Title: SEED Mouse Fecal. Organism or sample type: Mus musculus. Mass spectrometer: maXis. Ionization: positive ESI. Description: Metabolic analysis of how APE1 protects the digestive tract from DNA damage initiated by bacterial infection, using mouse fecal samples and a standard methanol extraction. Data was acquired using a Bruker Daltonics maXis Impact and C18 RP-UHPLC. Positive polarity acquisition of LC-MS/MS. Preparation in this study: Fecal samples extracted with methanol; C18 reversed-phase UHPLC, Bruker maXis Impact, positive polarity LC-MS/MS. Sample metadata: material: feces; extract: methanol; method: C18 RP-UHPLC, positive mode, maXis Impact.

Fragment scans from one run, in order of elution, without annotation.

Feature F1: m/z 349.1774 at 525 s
mz,intensity
106.0732,5
123.0379,8
221.1101,7
235.0956,5
237.1042,5
291.2275,5
293.1349,8
347.1815,5
349.1792,100

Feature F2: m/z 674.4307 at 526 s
mz,intensity
123.0390,3
137.0567,2
183.0587,2
195.1001,2
200.9482,6
237.1061,2
253.1018,2
255.1145,3
271.1101,2
293.1686,2
336.9229,3
614.7421,2
615.0742,2
670.9474,7
671.4149,6
671.4603,6
671.7434,5
672.0779,2
672.4301,3
672.4850,3
672.6647,2
674.4315,100

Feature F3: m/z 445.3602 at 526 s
mz,intensity
94.0711,4
122.0644,4
123.0391,13
137.0538,5
149.1308,5
179.0642,5
181.0809,12
197.0761,18
207.0989,4
209.0770,4
223.0941,7
235.1313,11
237.1027,5
238.1124,4
255.1166,10
279.1158,5
295.1506,7
389.2991,5
443.2201,5
443.2655,6
443.3422,20
445.3572,100

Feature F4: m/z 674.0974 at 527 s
mz,intensity
115.0726,3
123.0409,6
137.0542,2
179.0665,3
197.0748,4
200.9507,5
209.0751,2
211.0941,2
237.1067,2
295.1470,2
311.1409,3
313.1584,2
329.1511,3
670.4471,8
670.9477,4
671.3525,2
671.4144,7
671.7364,5
672.0770,4
672.4094,5
672.4665,4
674.0958,100

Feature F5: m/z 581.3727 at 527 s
mz,intensity
123.0412,7
165.0485,2
177.0871,2
181.0799,5
193.0833,4
195.0971,2
197.0751,3
209.0769,4
211.0908,4
235.1293,3
237.1057,4
263.1221,2
267.1183,2
271.1403,3
287.1389,2
295.1435,2
299.1342,50
300.1386,3
311.1396,2
447.2906,3
579.2645,2
581.3729,100

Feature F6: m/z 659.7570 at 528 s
mz,intensity
117.0916,2
123.0401,2
133.0841,2
137.0570,3
181.0837,3
183.0604,2
193.0825,2
195.0976,2
226.9471,1
252.8689,2
253.1351,2
313.1607,2
343.1708,2
351.1739,1
369.1837,1
549.3220,2
656.7280,4
657.0673,5
657.3597,3
657.4042,3
657.4570,2
659.7558,100

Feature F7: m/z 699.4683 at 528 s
mz,intensity
117.0903,1
123.0391,1
137.0550,1
163.0711,1
184.0728,5
197.0746,1
223.0927,1
226.9508,1
253.1006,2
271.1107,1
279.1169,1
281.1335,1
323.1402,1
339.1675,1
341.1485,1
645.4228,1
674.0950,5
674.4326,8
674.7668,4
675.0970,2
675.4299,1
699.4686,100

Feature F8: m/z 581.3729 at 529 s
mz,intensity
123.0416,11
137.0561,6
181.0812,5
197.0758,7
209.0749,7
211.0926,4
223.0910,4
299.1359,100
300.1363,8
578.3481,4
579.2599,4
581.3726,85

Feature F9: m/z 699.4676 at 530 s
mz,intensity
123.0406,1
137.0586,1
155.0664,1
181.0798,1
184.0724,3
209.0731,1
226.9499,1
237.1031,1
253.1004,2
255.1154,1
265.1025,1
311.1387,1
369.1799,1
645.0842,1
659.7524,1
674.0973,5
674.4333,5
674.7670,2
676.4154,2
678.7660,1
697.4124,1
699.4678,100

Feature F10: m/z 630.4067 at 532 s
mz,intensity
123.0403,4
137.0550,2
179.0631,2
181.0808,5
193.0823,3
197.0731,4
209.0744,2
211.0918,2
237.1054,2
251.1227,2
253.1011,2
255.1147,2
267.1137,2
311.1428,2
325.1589,2
329.1503,2
627.3856,4
627.7164,3
628.3969,8
628.6405,10
628.8971,7
630.4063,100

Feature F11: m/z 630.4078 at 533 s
mz,intensity
123.0407,3
137.0552,3
153.0494,2
179.0641,2
181.0819,4
184.8868,2
195.0948,2
197.0764,3
209.0735,2
211.0876,2
235.1291,2
251.1219,2
253.1393,2
329.1573,2
447.2821,2
627.3920,2
627.4596,2
627.7175,2
628.3934,8
628.6451,10
628.8932,10
630.4059,100

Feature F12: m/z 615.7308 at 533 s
mz,intensity
123.0398,8
137.0534,4
181.0812,3
193.0828,2
197.0767,2
209.0728,2
221.0746,2
251.0833,2
251.1225,2
253.1004,2
255.1190,3
291.1520,3
295.1536,2
319.2204,2
329.1548,2
338.2347,2
612.7139,5
613.0431,4
613.3364,3
613.3746,2
613.4449,4
615.7307,100

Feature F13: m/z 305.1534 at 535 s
mz,intensity
109.0966,3
191.0657,3
193.0830,4
249.1038,3
249.1788,4
303.1416,6
305.1534,100

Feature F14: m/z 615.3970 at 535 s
mz,intensity
123.0403,4
137.0558,4
179.0611,2
181.0815,4
184.8874,2
193.0802,2
195.0973,2
197.0756,3
211.0867,2
251.1258,4
295.1503,3
311.1452,2
329.1523,3
329.2430,4
335.2099,2
357.0674,2
612.4009,2
612.7057,2
613.3165,3
613.3785,3
613.4391,5
615.3949,100

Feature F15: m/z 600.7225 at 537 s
mz,intensity
123.0403,14
137.0561,4
179.0679,2
181.0807,2
195.0962,2
197.0755,3
200.9495,4
209.0767,2
211.0922,2
237.1109,2
253.1403,2
277.1335,2
295.1467,2
325.1574,2
389.2401,2
543.4240,2
597.4405,7
597.5634,2
598.3904,4
598.4441,8
598.8860,3
600.7209,100

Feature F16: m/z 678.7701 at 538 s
mz,intensity
87.0428,1
123.0399,2
137.0549,1
193.0814,1
200.9500,4
221.1101,2
223.0879,1
255.1175,2
267.1121,1
271.1148,1
336.9215,1
624.0811,1
642.4174,2
675.5055,2
675.9188,3
676.0843,3
676.1759,2
676.4208,9
676.6758,2
676.7533,2
676.9189,2
678.7675,100

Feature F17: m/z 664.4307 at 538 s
mz,intensity
123.0411,4
137.0561,2
158.9615,1
184.8869,1
195.0958,3
197.0724,1
221.1117,2
237.1050,2
251.1238,1
255.1135,2
359.1655,1
395.2329,1
599.4277,1
609.7363,2
646.7276,1
661.4033,9
661.5275,2
661.7402,6
662.0730,4
662.4146,3
662.7464,1
664.4268,100

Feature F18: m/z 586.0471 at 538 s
mz,intensity
95.0816,2
123.0394,9
137.0558,5
159.0397,2
181.0828,9
184.8894,3
191.1006,3
195.0957,7
209.0727,5
211.0939,4
221.1155,3
223.0904,3
235.1317,2
253.1395,3
295.1489,4
299.1319,4
313.1548,3
329.1492,3
529.4255,3
583.3815,3
584.3652,13
586.0446,100

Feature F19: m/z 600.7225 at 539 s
mz,intensity
123.0401,15
137.0532,7
158.9615,5
163.0706,5
179.1044,7
181.0812,9
195.0968,10
200.9514,5
209.0750,8
223.0933,6
237.1042,5
239.0856,5
251.1170,5
267.1192,6
307.2189,5
311.1386,10
337.1563,4
584.8665,7
597.4395,18
598.3894,81
598.8909,63
600.7208,100

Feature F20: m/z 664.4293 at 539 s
mz,intensity
123.0401,3
137.0544,2
183.0598,2
184.8866,1
193.0803,2
195.0973,2
197.0766,1
209.0791,2
237.1061,2
251.0877,1
267.1188,1
343.1710,1
599.4288,1
609.7436,1
610.0800,1
661.4003,4
661.5051,1
661.7389,5
662.0793,1
662.4189,2
662.4927,1
664.4274,100

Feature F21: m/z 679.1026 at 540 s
mz,intensity
123.0393,3
181.0813,2
193.0814,2
200.9493,6
209.0763,1
223.0947,1
237.1119,1
251.1237,1
255.1178,2
329.1536,1
336.9249,2
381.1841,1
664.9162,1
665.1705,2
665.4068,1
675.9212,4
676.0776,2
676.1702,4
676.4210,5
676.6755,3
677.4449,4
679.1024,100

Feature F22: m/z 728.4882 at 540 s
mz,intensity
123.0408,1
137.0555,1
181.0819,1
193.0803,1
195.0972,1
197.0732,1
209.0748,1
295.1503,1
311.1447,1
313.1583,1
320.8618,1
329.1523,1
385.1780,1
708.1164,1
708.4493,1
708.7859,2
710.4464,1
724.7778,2
725.1144,2
725.4458,3
726.7803,1
728.4881,100

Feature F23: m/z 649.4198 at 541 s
mz,intensity
123.0397,5
137.0558,2
142.9394,2
164.9177,5
181.0813,2
193.0796,2
197.0762,1
209.0749,2
211.0941,2
237.1084,2
251.1182,2
271.1143,1
329.1566,2
335.1438,1
447.2798,1
646.4016,2
646.7299,3
647.0536,4
647.4082,4
647.4666,4
647.7173,2
649.4164,100

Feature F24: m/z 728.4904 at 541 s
mz,intensity
123.0404,3
137.0547,1
181.0813,1
197.0769,1
209.0757,1
237.1066,1
252.8769,1
255.1159,1
311.1404,1
313.1553,1
329.1620,1
369.1506,1
669.1010,1
708.4553,1
710.4603,1
724.7788,1
725.1115,3
725.4453,2
725.7820,1
726.4501,1
726.7843,2
728.4870,100

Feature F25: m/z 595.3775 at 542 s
mz,intensity
123.0396,11
137.0557,5
142.9364,22
181.0800,3
184.8893,4
195.0960,5
197.0752,4
209.0750,3
223.0898,4
235.1305,3
237.1049,6
252.8758,6
253.1048,3
300.2832,4
312.3241,3
319.2225,4
320.8576,4
351.1692,3
571.7058,3
593.3935,4
593.4747,3
595.3771,100

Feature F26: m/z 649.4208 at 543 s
mz,intensity
117.0909,1
123.0393,3
137.0558,1
164.9175,4
181.0813,1
193.0802,1
195.0981,2
197.0740,1
232.9035,2
235.1307,2
264.8425,1
271.1097,1
295.1486,1
343.1678,1
631.8954,3
632.1494,3
632.3978,2
646.7260,1
647.0631,1
647.4502,2
647.7261,1
649.4193,100

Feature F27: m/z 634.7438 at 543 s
mz,intensity
123.0406,4
177.0847,2
183.0625,1
197.0767,4
223.0898,2
226.9463,2
255.1188,3
264.2681,2
295.1416,2
329.1543,4
620.8844,2
621.1335,2
631.4696,2
631.8940,13
632.0512,2
632.1462,17
632.3943,19
632.6479,6
632.7271,2
632.8975,2
633.1426,3
634.7424,100

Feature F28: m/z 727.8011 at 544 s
mz,intensity
115.0750,1
121.0628,1
123.0397,3
137.0555,2
181.0818,2
197.0770,1
237.1055,1
251.1221,1
255.1180,1
320.8616,1
329.1495,1
363.2903,1
409.1876,1
668.1123,1
668.4449,1
673.4268,1
724.6079,1
724.7805,2
725.1120,2
725.3645,1
725.4517,1
727.8010,100

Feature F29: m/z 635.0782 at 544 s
mz,intensity
123.0404,3
164.0779,1
181.0812,2
197.0757,1
226.9486,2
264.2636,3
271.1139,1
281.0956,1
294.8610,2
620.8899,4
621.1392,3
621.3955,2
621.6364,1
631.8940,12
632.1456,16
632.3945,14
632.6463,8
632.8973,6
633.1476,3
633.3611,1
633.4625,2
635.0757,100

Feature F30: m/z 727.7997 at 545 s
mz,intensity
123.0397,4
137.0546,2
193.0800,2
195.0990,2
197.0759,1
237.1078,1
253.0995,1
255.1152,1
311.1443,1
320.8589,1
668.1132,1
668.4918,2
683.4401,2
683.7762,1
684.1193,2
710.9645,1
712.4478,2
712.6912,2
724.7905,1
725.1146,1
725.4542,1
727.7993,100

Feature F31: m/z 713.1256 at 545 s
mz,intensity
99.0793,1
115.0742,1
123.0382,1
195.0952,1
197.0739,1
209.0730,1
223.0899,1
235.1289,1
253.1061,1
283.1151,1
653.4324,1
695.7597,1
710.1086,2
710.4563,5
710.7175,5
710.7698,2
710.9645,5
711.0947,1
711.2121,2
711.4462,2
711.5093,1
713.1242,100

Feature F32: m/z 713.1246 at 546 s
mz,intensity
123.0397,2
137.0553,1
177.0892,1
181.0798,2
195.0955,1
197.0772,1
237.1058,1
251.1226,1
255.1173,1
327.1361,1
329.1525,1
699.7107,1
701.6999,1
710.1044,1
710.4549,4
710.7166,4
710.9631,5
711.1091,1
711.2158,2
711.3560,1
711.4619,2
713.1223,100

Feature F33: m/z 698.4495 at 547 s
mz,intensity
123.0393,3
124.0466,1
137.0560,1
181.0777,1
197.0779,2
209.0717,2
226.9490,2
251.1270,1
253.1007,1
255.1146,2
267.1128,1
309.1672,1
311.1403,1
644.0833,1
679.4267,1
679.6768,1
695.4351,5
695.7591,4
696.1011,1
696.4343,2
696.7527,1
698.4474,100

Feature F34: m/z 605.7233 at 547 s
mz,intensity
117.0907,1
123.0394,3
177.0857,2
181.0776,1
197.0740,2
200.9495,6
209.0722,1
211.0876,2
255.1150,2
267.1153,2
271.1115,1
313.1567,1
341.1541,1
389.2437,1
445.3561,2
461.2769,1
475.2940,1
602.7022,2
603.3719,1
603.4440,5
603.4830,3
605.7243,100

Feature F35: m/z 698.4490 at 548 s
mz,intensity
123.0398,3
181.0813,2
197.0764,2
200.9491,1
209.0750,1
226.9474,2
237.1069,1
267.1173,1
337.1552,1
351.1747,1
381.1830,1
644.4075,1
679.4276,1
679.6704,2
680.4193,1
695.0958,1
695.4155,2
695.5257,1
695.7549,1
696.0923,2
696.4083,1
698.4474,100

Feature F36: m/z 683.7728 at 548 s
mz,intensity
87.0422,1
115.0727,1
123.0400,2
179.0645,1
181.0804,1
211.0889,1
223.0911,1
251.1290,1
255.1169,1
293.1320,1
381.1842,1
383.2024,1
628.7484,1
668.6678,1
680.1789,2
680.4218,2
680.6790,1
680.7472,5
681.0843,5
681.4185,3
681.7429,1
683.7721,100

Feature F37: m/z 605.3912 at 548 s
mz,intensity
95.0450,2
123.0387,5
165.0500,2
179.0642,3
193.0782,2
197.0756,3
200.9497,6
253.1029,2
255.1141,2
265.1004,2
267.1116,3
329.1531,2
349.1926,2
543.4358,2
545.4072,2
587.8705,2
588.1166,2
588.3727,4
602.4772,3
603.3678,2
603.4393,6
605.3895,100

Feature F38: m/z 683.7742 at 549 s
mz,intensity
123.0401,2
125.0182,1
137.0547,2
181.0813,1
184.8877,1
195.0956,1
197.0783,1
237.1048,2
239.1256,1
666.0826,1
668.6709,2
668.7703,1
668.9147,1
669.1727,2
680.1744,2
680.4266,1
680.6774,2
680.7466,2
681.0856,2
681.3191,1
681.4137,3
683.7732,100

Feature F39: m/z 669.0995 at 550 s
mz,intensity
123.0393,3
165.0497,1
181.0817,3
193.0820,1
195.0959,1
197.0744,2
200.9511,2
211.0918,1
223.0891,1
226.9478,2
237.1075,2
255.1174,1
666.0723,4
666.4236,4
666.6878,2
666.7469,3
666.9363,2
667.0839,3
667.1942,1
667.3295,1
667.4374,2
669.0984,100

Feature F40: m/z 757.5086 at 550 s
mz,intensity
117.0886,1
123.0396,1
137.0561,1
181.0805,1
197.0777,1
226.9468,1
237.1063,1
295.1469,1
447.2802,1
621.4046,1
698.1130,1
698.7803,1
712.7856,1
713.1196,1
732.1382,1
732.4741,1
732.8046,1
753.7821,1
755.6788,1
757.5078,100

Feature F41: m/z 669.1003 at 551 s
mz,intensity
123.0387,3
137.0564,2
165.0852,1
179.0653,1
181.0829,1
193.0797,1
195.0953,1
197.0772,1
237.1098,1
255.1175,1
293.1318,1
323.1430,1
657.6646,2
666.0776,3
666.4293,2
666.6863,2
666.7419,1
666.9417,2
667.1879,1
667.3249,1
667.3943,2
669.0995,100

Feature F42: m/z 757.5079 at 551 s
mz,intensity
123.0399,1
181.0830,1
195.0981,1
197.0762,1
251.1243,1
253.1019,1
311.1440,1
329.1483,1
698.1148,1
698.4558,1
713.1265,1
732.1404,2
732.4750,3
732.8057,2
733.1479,1
754.4767,1
755.5693,1
757.5091,100

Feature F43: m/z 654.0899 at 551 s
mz,intensity
123.0394,6
137.0551,2
184.8869,1
195.0988,2
197.0750,2
209.0740,2
237.1085,2
252.8721,2
307.1467,1
311.1457,2
329.1533,1
635.0790,1
635.3991,2
635.6539,2
635.9014,1
651.4042,6
651.7354,6
651.9308,1
652.0677,4
652.1782,2
652.4155,4
654.0903,100

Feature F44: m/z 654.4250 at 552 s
mz,intensity
123.0405,4
137.0554,2
165.0512,1
184.8874,1
197.0757,2
209.0764,1
211.0913,1
223.0935,2
235.1263,1
251.1177,1
295.1501,1
635.4006,2
635.6456,3
635.9004,2
636.1566,2
651.4024,2
651.7276,2
651.9369,2
652.1785,3
652.3770,1
652.4303,2
654.4247,100

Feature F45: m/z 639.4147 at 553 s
mz,intensity
123.0413,3
137.0563,3
181.0808,3
200.9478,3
209.0751,3
223.0886,2
255.1206,2
264.2653,3
283.2568,2
311.2882,2
624.6458,3
624.9011,2
635.6539,3
635.9043,8
636.1501,7
636.4045,3
636.7280,2
637.0604,5
637.3503,2
637.3969,3
637.7258,2
639.4144,100

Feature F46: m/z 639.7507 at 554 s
mz,intensity
123.0394,3
137.0554,1
177.0878,1
181.0811,3
197.0772,2
200.9487,2
235.1273,2
237.1061,1
251.1237,1
253.0982,2
264.2640,3
311.2926,2
624.3945,3
624.6415,2
624.9015,2
625.1442,2
635.9052,2
636.1508,3
636.4141,2
637.0613,2
637.3987,2
639.7491,100

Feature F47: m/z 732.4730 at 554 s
mz,intensity
117.0894,1
123.0406,2
137.0542,1
179.0645,1
181.0809,1
195.0952,1
197.0775,1
223.0859,1
255.1238,1
683.7703,1
685.7517,1
699.7073,1
716.2007,1
716.4452,1
728.9847,1
729.3697,1
729.4557,2
729.7875,1
730.1216,1
730.4522,1
730.7949,1
732.4730,100

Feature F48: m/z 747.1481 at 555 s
mz,intensity
123.0400,1
179.0629,1
181.0795,2
193.0803,1
195.0981,1
197.0745,1
200.9497,1
211.0916,1
255.1146,1
693.1097,1
700.0961,1
700.4313,1
703.1233,1
726.9500,1
727.4570,1
744.1224,1
744.4678,1
745.1264,1
745.3844,2
745.4672,2
745.5493,2
747.1473,100

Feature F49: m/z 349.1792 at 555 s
mz,intensity
165.0917,3
209.0783,3
222.1096,3
235.0888,4
237.1058,3
265.0983,3
291.1520,6
293.1310,4
347.1756,8
347.2492,5
349.1791,100

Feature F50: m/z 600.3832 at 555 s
mz,intensity
123.0396,18
158.9617,6
181.0810,11
193.0802,7
197.0765,9
200.9505,16
209.0771,9
211.0937,5
237.1064,5
251.1169,6
253.1018,8
255.1132,7
281.1327,10
295.1454,6
321.1662,6
329.1511,5
341.1546,6
353.1534,5
597.3101,10
597.4456,8
598.3919,7
600.3829,100

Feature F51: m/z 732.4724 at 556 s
mz,intensity
123.0390,1
137.0552,1
181.0808,1
195.0972,1
226.9472,1
237.1073,1
251.1298,1
253.1375,1
255.1184,1
688.4523,1
715.9490,2
716.1992,1
716.4424,1
716.7064,1
729.3604,1
729.4590,1
729.7870,1
730.1202,1
730.4487,1
730.5453,1
730.7810,1
732.4722,100

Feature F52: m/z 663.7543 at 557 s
mz,intensity
123.0395,7
137.0523,3
197.0748,3
209.0763,3
223.0938,3
237.1052,3
252.8723,5
320.8645,3
329.1526,3
639.4170,36
639.7482,29
640.0817,15
640.4171,7
641.4096,3
644.0763,3
644.4260,5
646.4044,5
646.6561,5
646.9040,3
661.4332,6
661.5221,3
663.7565,100

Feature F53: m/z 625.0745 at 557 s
mz,intensity
477.9834,6
539.9988,13
558.0094,4
622.0210,100
623.0239,17
625.0737,25

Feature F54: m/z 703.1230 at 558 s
mz,intensity
123.0407,2
184.0702,11
197.0737,1
226.9486,2
648.0950,2
648.7609,1
682.9248,1
683.1801,1
683.4280,2
688.4551,2
688.7021,1
688.9551,1
699.4570,2
699.7094,4
699.9620,4
700.0975,3
700.2095,2
700.4348,3
700.7631,1
701.0925,1
701.4595,1
703.1220,100

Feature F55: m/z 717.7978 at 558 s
mz,intensity
123.0389,1
137.0550,2
179.0650,1
195.0963,1
197.0740,1
232.9042,1
237.1024,1
255.1171,1
310.9222,1
673.4350,1
699.4482,1
699.7075,1
699.9644,1
704.9432,1
705.6912,1
714.7729,1
715.1128,1
715.4426,1
715.5784,1
715.9466,2
716.1972,3
717.7964,100

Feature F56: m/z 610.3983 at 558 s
mz,intensity
123.0389,2
133.0852,1
137.0557,2
181.0809,3
193.0812,2
195.0957,1
200.9479,10
209.0737,1
237.1059,2
251.0853,1
251.1201,2
255.1133,2
267.1152,2
277.1360,1
293.1318,1
309.1617,2
323.1461,1
336.9243,3
591.3723,2
607.3771,1
608.3957,1
610.3979,100

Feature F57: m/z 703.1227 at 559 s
mz,intensity
123.0407,1
137.0558,1
181.0798,1
184.0705,11
195.0973,1
226.9473,3
671.9271,1
682.9304,2
683.1826,2
683.4272,2
683.6827,2
688.4562,1
688.9604,1
699.4556,2
699.7113,4
699.9586,4
700.0980,2
700.2079,2
700.4448,1
700.7644,2
701.5264,1
703.1217,100

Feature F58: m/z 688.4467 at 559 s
mz,intensity
123.0402,2
137.0579,1
179.0661,1
195.0939,1
197.0761,1
223.0960,1
251.1201,1
253.1003,1
255.1173,2
267.1165,1
329.1550,1
671.9198,2
672.1700,3
672.4289,2
672.6757,1
685.3585,1
685.4261,4
685.5093,1
685.7629,2
686.0897,2
686.4339,2
688.4463,100

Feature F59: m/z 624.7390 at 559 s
mz,intensity
477.9831,4
540.0000,11
622.0208,100
623.0240,16
624.7386,16

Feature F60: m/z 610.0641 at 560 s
mz,intensity
121.0594,2
123.0403,4
137.0560,3
181.0798,2
184.8836,2
195.0974,2
197.0784,3
200.9490,14
209.0751,2
239.1240,1
251.1187,3
255.1198,2
295.1474,2
307.1452,2
309.1656,1
329.1576,1
336.9218,2
591.3729,2
591.6215,2
591.8704,2
607.3875,2
610.0629,100

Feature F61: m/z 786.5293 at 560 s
mz,intensity
123.0396,1
137.0569,1
181.0835,1
732.8058,1
766.1600,3
766.4926,5
766.8246,3
767.1608,1
782.4999,1
782.8405,1
783.5276,8
783.8635,9
784.1959,7
784.5328,3
784.8610,2
786.5294,100

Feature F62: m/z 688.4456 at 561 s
mz,intensity
123.0407,1
137.0548,2
177.0873,1
181.0812,1
209.0723,1
237.1059,1
255.1130,1
293.1685,1
311.1426,1
329.1533,1
385.1734,1
671.9213,3
672.1727,5
672.4224,4
672.6660,2
672.9419,1
685.3649,1
685.4238,2
685.5285,1
686.0834,1
686.4270,2
688.4448,100

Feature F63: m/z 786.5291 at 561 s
mz,intensity
123.0405,1
242.9377,1
766.1580,8
766.4937,11
766.8299,8
767.1601,3
767.4993,1
782.8411,1
783.1480,1
783.5259,7
783.8596,9
784.1961,7
784.5353,3
784.8611,2
786.5287,100
